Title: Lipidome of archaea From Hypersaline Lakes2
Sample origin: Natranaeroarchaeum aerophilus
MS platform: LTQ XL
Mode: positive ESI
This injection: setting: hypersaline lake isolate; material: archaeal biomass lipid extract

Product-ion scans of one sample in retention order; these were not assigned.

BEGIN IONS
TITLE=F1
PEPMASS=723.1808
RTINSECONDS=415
495.179 3
511.205 5
549.118 3
563.148 12
581.330 10
669.236 4
687.312 26
703.256 6
705.243 100
721.345 4
END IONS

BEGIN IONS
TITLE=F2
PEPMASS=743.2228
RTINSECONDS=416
225.132 18
563.213 11
581.214 20
683.132 11
687.221 25
688.337 13
705.199 49
706.284 27
723.191 100
724.254 65
END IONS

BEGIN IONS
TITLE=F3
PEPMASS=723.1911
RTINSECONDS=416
511.262 9
545.196 5
563.284 10
567.252 5
581.120 9
669.210 7
687.187 38
688.234 12
705.192 100
706.253 59
END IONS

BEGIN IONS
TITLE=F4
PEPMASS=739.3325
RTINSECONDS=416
680.124 25
681.266 26
687.320 27
703.318 38
705.375 60
720.254 28
721.309 100
722.157 19
723.189 84
737.230 32
END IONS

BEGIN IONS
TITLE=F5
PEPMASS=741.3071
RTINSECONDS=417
225.049 13
517.240 8
529.159 11
563.212 12
581.130 22
683.247 11
687.282 28
705.236 54
723.183 100
724.308 17
END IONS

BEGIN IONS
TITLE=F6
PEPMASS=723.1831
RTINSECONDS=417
493.288 5
511.279 10
545.265 5
563.012 9
581.222 8
669.387 7
687.317 33
688.282 6
705.241 100
706.318 16
END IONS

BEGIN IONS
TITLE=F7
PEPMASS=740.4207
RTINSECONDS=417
225.055 11
511.230 7
529.235 8
545.218 6
563.179 13
581.189 20
687.224 27
705.249 44
721.208 6
723.201 100
END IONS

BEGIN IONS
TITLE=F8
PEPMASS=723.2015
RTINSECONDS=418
225.073 3
511.217 8
539.241 3
549.144 4
563.114 9
581.159 7
687.238 29
703.315 4
705.204 100
721.233 4
END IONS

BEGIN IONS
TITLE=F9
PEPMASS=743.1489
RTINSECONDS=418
225.194 16
529.208 11
563.171 12
581.085 20
687.278 27
688.187 12
705.235 44
706.188 21
723.254 100
724.221 49
END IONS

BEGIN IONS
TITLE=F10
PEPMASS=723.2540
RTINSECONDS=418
493.143 4
511.227 6
529.198 4
563.236 10
581.252 9
669.293 6
687.291 38
688.294 11
705.307 100
706.262 43
END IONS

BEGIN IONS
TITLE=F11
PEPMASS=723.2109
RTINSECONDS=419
493.130 6
511.170 11
545.303 6
563.196 15
581.228 9
665.128 9
687.193 32
688.230 7
705.188 100
706.237 28
END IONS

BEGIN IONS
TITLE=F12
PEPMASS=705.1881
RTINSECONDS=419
493.179 7
545.327 9
549.198 11
563.303 15
565.255 8
631.227 9
669.244 16
685.360 11
687.294 100
688.430 39
END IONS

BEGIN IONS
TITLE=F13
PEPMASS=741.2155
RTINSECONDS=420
225.019 16
511.263 9
529.114 9
563.173 12
581.119 19
687.232 31
705.173 46
706.171 9
723.192 100
724.225 14
END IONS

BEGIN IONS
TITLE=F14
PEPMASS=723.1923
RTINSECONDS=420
511.291 6
545.300 5
563.200 10
567.280 4
581.231 8
669.406 4
687.183 34
688.244 7
705.150 100
706.216 12
END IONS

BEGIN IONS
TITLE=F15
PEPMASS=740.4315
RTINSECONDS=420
224.981 12
511.193 7
517.270 7
529.236 9
545.269 7
563.209 11
581.213 17
687.239 29
705.222 48
723.255 100
END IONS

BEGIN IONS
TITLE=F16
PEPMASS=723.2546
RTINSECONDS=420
511.203 6
545.090 4
549.124 5
563.105 12
567.080 4
581.074 7
669.394 6
687.328 39
703.225 6
705.228 100
END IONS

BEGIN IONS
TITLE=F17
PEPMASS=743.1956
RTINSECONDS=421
225.051 17
563.200 15
581.127 24
687.185 26
688.210 14
705.194 44
706.216 28
723.252 100
724.202 53
725.338 13
END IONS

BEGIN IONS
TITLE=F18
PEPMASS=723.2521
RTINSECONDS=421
369.111 6
493.152 6
511.180 9
563.289 10
581.129 5
582.061 6
687.254 28
688.299 12
705.202 100
706.353 47
END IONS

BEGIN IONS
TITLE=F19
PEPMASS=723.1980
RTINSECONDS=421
368.259 6
511.110 11
545.169 6
563.033 17
581.177 9
665.206 10
687.286 36
688.194 8
705.190 100
706.229 28
END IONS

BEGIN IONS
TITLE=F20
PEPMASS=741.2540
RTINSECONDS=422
225.105 14
529.211 10
563.195 14
581.204 22
683.362 9
687.252 29
705.247 52
722.651 12
723.276 100
724.314 14
END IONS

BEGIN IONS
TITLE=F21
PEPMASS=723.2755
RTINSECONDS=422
511.215 12
545.289 5
549.250 6
563.172 10
567.151 5
580.913 7
687.281 34
688.170 7
705.283 100
706.334 25
END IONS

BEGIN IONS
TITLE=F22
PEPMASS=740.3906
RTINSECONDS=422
225.032 11
511.175 9
517.244 8
529.226 9
563.261 13
581.155 21
687.148 29
705.243 54
722.634 9
723.241 100
END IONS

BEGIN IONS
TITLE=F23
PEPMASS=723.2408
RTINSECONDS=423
511.325 5
545.319 3
549.183 5
563.285 13
567.191 3
581.260 6
669.291 3
687.278 35
703.270 5
705.203 100
END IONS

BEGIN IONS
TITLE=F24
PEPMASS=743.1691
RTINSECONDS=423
225.009 19
563.196 13
581.126 19
687.269 25
688.313 14
705.289 47
706.272 29
723.256 100
724.217 58
725.275 13
END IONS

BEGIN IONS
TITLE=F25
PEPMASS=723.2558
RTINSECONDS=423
225.024 4
511.303 11
563.209 14
564.234 6
581.128 8
669.342 5
687.283 33
688.252 17
705.276 100
706.187 48
END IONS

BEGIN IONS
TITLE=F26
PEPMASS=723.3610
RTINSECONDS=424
511.264 13
563.063 18
581.155 12
665.183 9
687.177 38
688.330 13
703.309 8
705.111 100
706.213 36
721.394 7
END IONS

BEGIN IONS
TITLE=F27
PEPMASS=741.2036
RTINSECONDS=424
225.125 13
511.191 9
529.199 10
563.206 13
581.124 21
687.224 30
705.284 50
706.205 9
723.205 100
724.212 17
END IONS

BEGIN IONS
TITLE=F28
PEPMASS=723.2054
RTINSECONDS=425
511.138 11
549.104 9
563.229 12
567.230 7
581.105 13
669.336 8
687.328 30
688.324 8
705.318 100
706.338 19
END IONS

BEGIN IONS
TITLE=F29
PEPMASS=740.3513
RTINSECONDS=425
225.079 12
511.131 9
517.175 7
529.264 8
563.174 10
581.152 20
669.323 6
687.346 26
705.244 46
723.251 100
END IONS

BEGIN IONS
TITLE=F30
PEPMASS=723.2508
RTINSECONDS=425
511.186 8
545.257 3
549.226 4
563.239 10
581.150 6
669.347 4
687.283 32
703.246 5
705.243 100
721.264 4
END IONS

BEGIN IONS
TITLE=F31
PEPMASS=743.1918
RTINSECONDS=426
225.128 17
563.167 14
581.218 21
687.249 27
688.336 14
705.229 47
706.249 29
723.225 100
724.300 66
741.273 13
END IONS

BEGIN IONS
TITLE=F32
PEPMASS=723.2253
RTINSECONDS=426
511.139 10
563.263 10
564.296 5
567.360 5
581.305 10
669.320 5
687.274 33
688.317 22
705.258 100
706.328 55
END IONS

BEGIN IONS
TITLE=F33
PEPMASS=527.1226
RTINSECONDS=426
132.967 6
165.018 5
177.033 5
252.996 3
271.111 3
333.117 15
334.199 4
358.965 100
360.050 17
377.006 5
END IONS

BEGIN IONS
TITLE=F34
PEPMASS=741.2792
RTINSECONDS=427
225.143 17
517.216 9
529.199 10
563.128 14
581.145 22
687.284 26
705.175 52
722.566 11
723.186 100
724.308 20
END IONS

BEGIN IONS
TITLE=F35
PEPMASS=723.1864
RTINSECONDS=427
225.139 5
511.386 8
549.093 5
563.193 12
581.209 5
687.359 29
704.681 12
705.306 100
706.354 20
721.328 6
END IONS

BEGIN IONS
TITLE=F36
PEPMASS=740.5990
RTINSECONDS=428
225.081 12
493.166 6
511.212 6
529.297 10
563.255 13
581.164 18
683.268 6
687.247 27
705.165 50
723.173 100
END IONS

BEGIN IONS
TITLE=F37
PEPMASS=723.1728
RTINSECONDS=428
493.178 4
495.164 3
511.280 10
545.264 5
549.222 4
563.130 16
581.163 7
687.280 30
705.278 100
721.271 3
END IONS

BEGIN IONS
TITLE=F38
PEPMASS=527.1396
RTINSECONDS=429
133.092 6
164.969 6
177.111 4
209.083 3
271.061 3
333.120 17
334.210 4
359.067 100
360.026 16
377.066 4
END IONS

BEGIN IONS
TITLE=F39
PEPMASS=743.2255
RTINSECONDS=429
225.067 17
529.186 12
581.138 18
687.156 24
688.281 15
705.193 44
706.189 27
723.181 100
724.183 51
741.293 11
END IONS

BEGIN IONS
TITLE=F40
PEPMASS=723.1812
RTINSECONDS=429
287.045 5
511.231 8
563.196 11
564.340 7
567.243 4
581.322 9
687.154 32
688.376 16
705.206 100
706.362 44
END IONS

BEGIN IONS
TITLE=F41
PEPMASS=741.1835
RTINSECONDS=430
225.132 17
511.243 10
563.174 16
581.138 25
683.309 10
687.271 32
705.218 59
722.725 20
723.372 100
724.274 16
END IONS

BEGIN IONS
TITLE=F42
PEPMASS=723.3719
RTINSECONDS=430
225.095 5
493.375 5
511.110 9
549.165 5
563.193 11
581.178 7
687.320 31
688.268 5
705.203 100
706.315 16
END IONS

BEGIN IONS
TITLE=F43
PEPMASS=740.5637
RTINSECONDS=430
225.076 12
511.226 8
517.297 8
529.208 9
545.167 7
563.177 12
581.198 21
687.179 27
705.160 49
723.184 100
END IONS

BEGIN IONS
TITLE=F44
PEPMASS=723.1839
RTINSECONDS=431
511.165 10
545.249 5
563.162 9
581.188 7
669.237 5
687.208 41
703.320 7
704.468 5
705.198 100
721.374 6
END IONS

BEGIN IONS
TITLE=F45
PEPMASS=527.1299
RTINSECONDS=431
133.055 5
165.048 6
177.071 5
209.144 2
271.036 3
333.148 20
334.273 4
359.008 100
360.023 15
376.997 4
END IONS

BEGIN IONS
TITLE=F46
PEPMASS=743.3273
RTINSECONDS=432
224.987 16
581.150 18
687.225 22
688.229 16
705.227 48
706.204 28
723.234 100
724.200 55
725.299 15
741.408 12
END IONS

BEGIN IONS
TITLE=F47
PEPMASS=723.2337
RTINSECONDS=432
493.289 4
511.108 10
549.113 5
563.197 13
564.246 5
581.184 7
687.318 38
688.338 16
705.261 100
706.243 56
END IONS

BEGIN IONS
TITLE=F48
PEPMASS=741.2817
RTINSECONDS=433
225.064 13
511.091 7
529.123 9
563.224 12
581.209 18
687.249 27
705.201 46
706.385 9
723.225 100
724.322 17
END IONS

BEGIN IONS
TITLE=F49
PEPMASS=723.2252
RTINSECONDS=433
493.082 5
511.160 10
563.115 12
567.191 5
581.180 7
669.251 4
687.149 34
703.481 5
705.189 100
706.360 15
END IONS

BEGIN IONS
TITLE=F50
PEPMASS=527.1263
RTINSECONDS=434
133.084 5
164.967 6
177.067 5
208.989 3
271.098 4
333.159 22
334.085 5
359.018 100
360.050 18
377.041 5
END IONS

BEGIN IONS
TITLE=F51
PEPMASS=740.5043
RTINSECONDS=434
225.046 13
511.227 8
517.125 8
529.108 9
563.182 12
581.272 17
687.252 27
705.195 48
721.143 8
723.162 100
END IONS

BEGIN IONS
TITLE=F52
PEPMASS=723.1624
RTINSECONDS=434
493.301 3
495.269 3
511.228 6
563.197 12
581.046 8
669.396 4
687.343 33
703.286 6
705.247 100
721.315 6
END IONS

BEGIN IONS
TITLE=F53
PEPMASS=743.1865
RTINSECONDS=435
225.049 16
581.119 22
582.165 11
687.353 25
688.258 17
705.288 48
706.182 28
723.245 100
724.205 58
725.246 12
END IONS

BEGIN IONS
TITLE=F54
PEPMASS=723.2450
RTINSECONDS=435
493.057 8
511.188 8
563.107 10
564.124 5
581.201 13
669.801 6
687.353 39
688.370 21
705.239 100
706.300 61
END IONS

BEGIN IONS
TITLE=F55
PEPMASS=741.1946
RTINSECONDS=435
225.104 15
511.157 10
529.285 13
563.204 16
581.111 22
687.196 27
705.199 57
722.618 10
723.246 100
724.242 19
END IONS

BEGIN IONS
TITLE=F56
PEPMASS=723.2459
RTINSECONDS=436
493.324 5
511.131 11
545.284 4
563.154 11
581.316 9
669.277 7
687.222 32
703.455 4
705.150 100
706.379 17
END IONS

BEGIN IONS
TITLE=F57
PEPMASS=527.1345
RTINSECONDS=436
133.092 5
165.053 7
176.941 5
209.025 3
271.115 3
333.138 20
334.169 4
358.971 100
360.040 18
376.942 5
END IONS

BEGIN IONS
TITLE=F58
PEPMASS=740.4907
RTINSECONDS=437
225.088 14
511.127 8
529.214 10
563.283 11
581.180 21
687.259 27
705.275 55
721.145 9
722.417 8
723.292 100
END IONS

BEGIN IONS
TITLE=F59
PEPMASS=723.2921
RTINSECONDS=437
495.123 5
511.312 10
513.200 6
545.206 5
563.172 14
581.263 7
687.341 36
703.225 7
705.102 100
706.435 6
END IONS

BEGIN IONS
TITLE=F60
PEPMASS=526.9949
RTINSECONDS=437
133.134 6
164.996 6
176.988 5
327.050 6
333.154 21
334.225 4
359.062 100
360.079 16
509.130 17
510.112 5
END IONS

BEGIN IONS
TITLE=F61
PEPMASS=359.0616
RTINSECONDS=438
89.049 18
121.055 12
133.004 51
164.936 100
166.083 8
177.118 33
208.994 42
253.000 24
271.039 18
315.053 13
END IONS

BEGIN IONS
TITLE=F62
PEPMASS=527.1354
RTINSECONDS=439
133.101 6
164.974 6
177.045 6
209.008 3
270.976 3
333.127 20
334.180 5
359.072 100
360.122 14
377.113 4
END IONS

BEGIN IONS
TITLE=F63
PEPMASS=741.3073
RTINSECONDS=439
225.110 15
517.169 8
529.183 10
563.115 12
581.125 19
687.273 28
705.247 52
706.273 8
723.197 100
724.279 19
END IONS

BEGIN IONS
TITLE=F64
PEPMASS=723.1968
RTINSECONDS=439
493.148 5
511.176 8
545.357 6
563.136 9
567.280 5
581.299 7
669.265 5
687.288 26
705.169 100
706.223 18
END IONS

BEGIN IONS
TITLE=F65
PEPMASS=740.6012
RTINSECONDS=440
225.082 12
517.200 8
529.161 10
563.242 14
581.255 20
687.150 31
705.144 55
721.278 9
722.585 15
723.212 100
END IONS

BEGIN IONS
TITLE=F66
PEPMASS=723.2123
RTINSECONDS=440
493.319 7
511.343 10
549.225 6
563.173 14
581.182 9
687.313 37
703.215 7
704.603 9
705.245 100
721.322 6
END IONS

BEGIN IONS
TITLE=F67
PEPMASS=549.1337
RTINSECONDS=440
210.165 19
474.345 8
475.048 86
476.153 23
489.126 5
529.581 50
530.414 100
531.204 30
532.087 23
547.222 91
END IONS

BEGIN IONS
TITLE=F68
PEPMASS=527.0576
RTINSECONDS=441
133.047 5
164.963 7
177.073 6
209.069 3
271.008 3
333.097 21
334.147 5
359.033 100
360.115 15
377.070 4
END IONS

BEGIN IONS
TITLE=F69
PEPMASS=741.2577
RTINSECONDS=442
225.115 14
529.147 10
563.133 13
581.236 20
687.233 26
705.234 52
706.339 9
721.233 9
723.227 100
724.267 19
END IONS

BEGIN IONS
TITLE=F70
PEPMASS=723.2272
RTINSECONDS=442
225.170 6
511.345 6
513.217 6
563.193 13
567.148 6
581.258 8
669.290 6
687.261 31
705.117 100
706.298 15
END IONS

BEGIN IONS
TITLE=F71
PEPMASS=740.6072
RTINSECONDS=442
224.970 12
529.108 9
545.275 7
563.216 11
581.113 18
669.219 7
687.271 24
705.295 46
721.243 11
723.214 100
END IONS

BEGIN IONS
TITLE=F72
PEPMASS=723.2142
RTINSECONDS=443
511.233 5
549.161 4
563.087 11
581.236 4
669.492 4
687.219 30
703.233 12
704.246 7
705.266 100
721.372 8
END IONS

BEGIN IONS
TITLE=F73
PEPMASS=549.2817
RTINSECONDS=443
210.183 10
475.010 96
476.016 41
501.201 8
529.274 15
530.172 100
531.052 74
532.078 25
533.105 9
547.090 78
END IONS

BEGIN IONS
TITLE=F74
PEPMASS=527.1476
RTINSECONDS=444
133.086 6
165.072 6
176.987 5
209.050 3
270.997 4
333.103 23
334.115 5
358.913 100
360.062 16
377.005 5
END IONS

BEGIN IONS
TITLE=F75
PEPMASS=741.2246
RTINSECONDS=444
225.051 14
511.233 8
529.217 8
563.136 12
581.174 19
687.210 24
705.153 46
721.227 8
723.157 100
724.252 18
END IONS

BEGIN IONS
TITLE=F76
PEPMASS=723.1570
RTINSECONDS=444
511.247 10
549.236 4
563.168 14
581.230 8
687.131 31
688.384 7
703.384 7
705.125 100
706.240 17
721.413 7
END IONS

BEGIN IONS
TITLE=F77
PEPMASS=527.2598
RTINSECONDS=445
133.041 6
165.078 7
177.060 5
327.034 8
333.117 21
359.035 100
360.078 18
377.145 5
509.117 27
510.148 10
END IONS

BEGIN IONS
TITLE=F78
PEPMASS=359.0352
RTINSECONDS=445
89.121 18
121.106 12
133.002 34
164.988 100
166.047 13
177.012 25
209.009 39
252.944 21
271.165 13
314.964 9
END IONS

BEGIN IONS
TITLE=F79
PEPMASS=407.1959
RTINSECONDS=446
360.106 100
361.190 25
362.225 4
405.306 7
END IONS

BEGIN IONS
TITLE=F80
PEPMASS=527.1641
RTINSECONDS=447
132.989 5
165.026 6
177.046 5
209.038 3
271.134 4
333.129 20
334.216 4
359.032 100
360.077 16
377.024 4
END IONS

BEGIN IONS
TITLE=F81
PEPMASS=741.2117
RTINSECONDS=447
225.009 13
493.190 8
529.036 10
563.216 12
581.228 17
687.129 27
705.200 45
721.249 10
723.047 100
724.334 17
END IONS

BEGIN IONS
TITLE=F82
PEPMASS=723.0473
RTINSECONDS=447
225.194 6
511.260 7
563.190 14
581.287 11
687.241 39
703.302 11
704.142 11
705.272 100
706.332 19
721.433 10
END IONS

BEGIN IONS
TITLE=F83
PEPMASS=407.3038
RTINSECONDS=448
360.138 100
361.139 27
362.243 4
405.308 8
END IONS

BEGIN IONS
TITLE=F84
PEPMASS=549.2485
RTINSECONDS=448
210.051 7
474.945 94
475.980 46
489.171 4
501.196 9
529.233 12
530.184 88
531.048 72
532.034 15
547.136 100
END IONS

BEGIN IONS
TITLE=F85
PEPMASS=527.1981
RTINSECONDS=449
133.012 6
164.973 6
177.059 6
209.051 3
271.060 3
333.118 22
334.099 5
359.006 100
360.044 15
377.079 4
END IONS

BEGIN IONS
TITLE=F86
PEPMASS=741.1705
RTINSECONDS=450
225.077 16
384.074 11
563.201 14
581.126 20
687.242 26
705.260 47
721.190 13
722.266 14
723.259 100
724.369 18
END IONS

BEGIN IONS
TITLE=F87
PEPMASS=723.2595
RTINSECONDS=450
511.148 9
563.274 18
567.242 8
581.331 11
687.288 28
703.233 12
704.287 10
705.263 100
706.369 17
721.370 8
END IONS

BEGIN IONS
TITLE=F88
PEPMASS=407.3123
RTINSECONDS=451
360.145 100
361.204 26
362.177 3
405.031 5
END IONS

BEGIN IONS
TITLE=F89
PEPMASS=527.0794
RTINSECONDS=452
133.013 6
164.992 7
176.957 5
209.012 3
271.084 3
333.114 20
334.216 4
359.003 100
360.073 16
376.990 4
END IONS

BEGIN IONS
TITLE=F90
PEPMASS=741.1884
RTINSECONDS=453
225.032 14
383.962 13
563.083 15
581.276 20
687.254 24
705.151 46
721.273 16
722.419 19
723.169 100
724.326 19
END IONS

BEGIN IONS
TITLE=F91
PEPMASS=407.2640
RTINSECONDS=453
360.088 100
361.150 29
362.295 3
405.314 7
END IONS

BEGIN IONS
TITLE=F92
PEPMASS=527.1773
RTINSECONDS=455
133.006 6
164.980 6
177.098 7
209.048 3
271.154 3
333.113 22
334.129 5
359.024 100
360.042 17
377.078 5
END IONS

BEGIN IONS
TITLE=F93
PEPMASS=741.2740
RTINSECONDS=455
225.042 16
384.019 15
563.139 13
581.235 17
687.298 28
705.189 50
721.248 17
722.475 30
723.217 100
724.208 30
END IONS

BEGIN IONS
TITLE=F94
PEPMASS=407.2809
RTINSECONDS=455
360.180 100
361.113 26
362.091 3
405.264 5
END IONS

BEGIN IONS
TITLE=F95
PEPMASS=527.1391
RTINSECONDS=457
133.051 6
164.950 7
177.073 5
209.002 4
271.080 4
333.140 22
334.181 5
359.038 100
360.096 16
377.115 5
END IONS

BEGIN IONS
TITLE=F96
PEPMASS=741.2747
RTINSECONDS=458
225.171 19
384.048 19
563.240 13
581.250 20
687.205 28
705.244 53
721.229 21
722.388 23
723.175 100
724.220 27
END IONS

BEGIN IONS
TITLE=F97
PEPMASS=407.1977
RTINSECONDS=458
360.102 100
361.204 27
362.199 4
405.240 4
END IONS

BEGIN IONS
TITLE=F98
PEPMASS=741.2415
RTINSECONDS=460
225.115 18
384.141 27
563.164 16
581.223 18
687.240 30
705.317 55
721.162 18
722.300 22
723.298 100
724.213 25
END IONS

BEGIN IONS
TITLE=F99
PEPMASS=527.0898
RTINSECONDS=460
133.099 6
165.096 6
177.111 5
271.075 5
315.140 3
333.165 21
334.183 6
358.936 100
360.042 17
377.013 5
END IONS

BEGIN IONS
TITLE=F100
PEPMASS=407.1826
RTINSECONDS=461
360.239 100
361.184 25
362.123 3
405.159 3
END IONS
